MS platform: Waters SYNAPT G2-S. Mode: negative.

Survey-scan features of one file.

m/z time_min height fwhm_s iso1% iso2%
543.252 7.12 1.5e4 21 - -
165.978 7.12 1.2e4 12 - -
373.163 7.12 1.1e4 24 - -
561.299 7.12 9.6e3 20 - -
509.210 7.18 3.3e5 20 21 6
577.195 7.18 1.7e4 20 27 -
537.333 7.18 7.1e3 16 - -
273.074 7.25 1.2e6 15 12 -
269.043 7.25 6.2e5 15 - -
531.289 7.25 9.2e4 15 24 -
519.323 7.25 3.5e4 15 30 -
545.268 7.25 3.3e4 23 - -
501.277 7.25 3.3e4 31 28 -
567.251 7.25 7.8e3 15 - -
645.180 7.25 7.0e3 23 - -
499.228 7.25 6.4e3 15 - -
299.053 7.31 1.5e5 12 - -
329.063 7.31 1.4e5 16 - -
847.338 7.31 6.4e4 16 46 -
285.037 7.31 2.9e4 16 - -
285.074 7.31 1.3e4 16 - -
417.188 7.31 6.6e3 31 24 -
557.268 7.31 6.3e3 16 - -
375.179 7.38 9.5e4 15 17 -
327.214 7.38 8.0e4 15 16 -
498.281 7.38 6.7e4 15 26 -
517.307 7.38 6.2e4 15 28 -
501.243 7.38 2.1e4 24 - -
397.161 7.38 1.8e4 15 23 -
345.224 7.38 1.6e4 15 - -
395.200 7.38 1.1e4 24 24 -
373.254 7.38 1.0e4 20 26 -
585.292 7.38 1.0e4 15 37 -
315.047 7.38 9.1e3 15 - -
359.275 7.38 7.4e3 24 - -
503.327 7.45 9.8e4 16 25 -
331.245 7.45 2.2e4 36 - -
423.268 7.45 2.1e4 16 - -
351.176 7.45 1.4e4 23 - -
571.313 7.45 1.3e4 20 - -
543.289 7.45 1.2e4 16 35 -
533.300 7.45 1.1e4 16 30 -
529.236 7.45 8.2e3 28 - -
391.242 7.45 7.7e3 23 - -
377.227 7.45 7.6e3 20 - -
349.196 7.45 6.8e3 24 - -
667.393 7.45 6.7e3 28 - -
469.218 7.51 1.7e5 12 22 -
499.262 7.51 1.6e4 16 - -
295.605 7.51 1.4e4 16 28 -
457.324 7.51 1.2e4 12 - -
456.276 7.51 7.3e3 16 - -
473.244 7.51 5.9e3 36 - -
501.313 7.58 1.5e5 16 25 -
403.243 7.58 6.4e4 16 22 -
555.283 7.58 2.1e4 20 28 -
285.074 7.58 2.1e4 16 - -
569.299 7.58 1.8e4 16 33 -
623.228 7.58 1.1e4 24 - -
525.243 7.58 1.0e4 24 34 -
421.252 7.58 9.5e3 60 26 -
516.295 7.58 9.3e3 16 - -
567.284 7.58 8.0e3 21 - -
463.225 7.58 7.8e3 59 33 -
329.099 7.58 7.7e3 21 - -
257.080 7.64 6.5e5 16 - -
407.274 7.64 2.4e5 12 21 -
487.297 7.64 2.2e5 20 26 -
329.229 7.64 1.9e5 13 14 -
475.259 7.64 3.8e4 16 25 -
503.292 7.64 2.8e4 16 27 -
549.240 7.64 2.8e4 15 28 -
397.215 7.64 1.4e4 13 24 -
437.214 7.64 1.2e4 20 25 -
505.306 7.64 8.8e3 56 22 -
497.249 7.64 8.7e3 28 - -
690.316 7.64 8.2e3 12 - -
351.212 7.64 7.7e3 24 25 -
435.196 7.64 6.5e3 48 - -
471.234 7.72 9.1e5 12 22 -
527.259 7.72 1.2e5 15 22 -
229.143 7.72 2.3e4 12 - -
367.207 7.72 1.4e4 56 22 -
813.445 7.72 1.3e4 23 - -
269.136 7.72 8.5e3 20 - -
401.227 7.72 8.1e3 15 - -
251.125 7.72 7.4e3 15 - -
545.304 7.78 1.0e5 16 25 -
489.312 7.78 7.7e4 24 26 5
539.258 7.78 1.5e4 16 36 -
557.298 7.78 1.1e4 28 - -
594.230 7.78 7.7e3 20 35 -
359.184 7.78 6.5e3 20 - -
485.282 7.84 3.8e5 15 26 -
296.613 7.84 1.4e5 20 30 -
529.273 7.84 7.3e4 23 27 14
553.268 7.84 4.8e4 23 28 -
299.089 7.84 2.7e4 20 - -
616.211 7.84 2.6e4 20 29 -
513.279 7.84 2.1e4 20 50 -
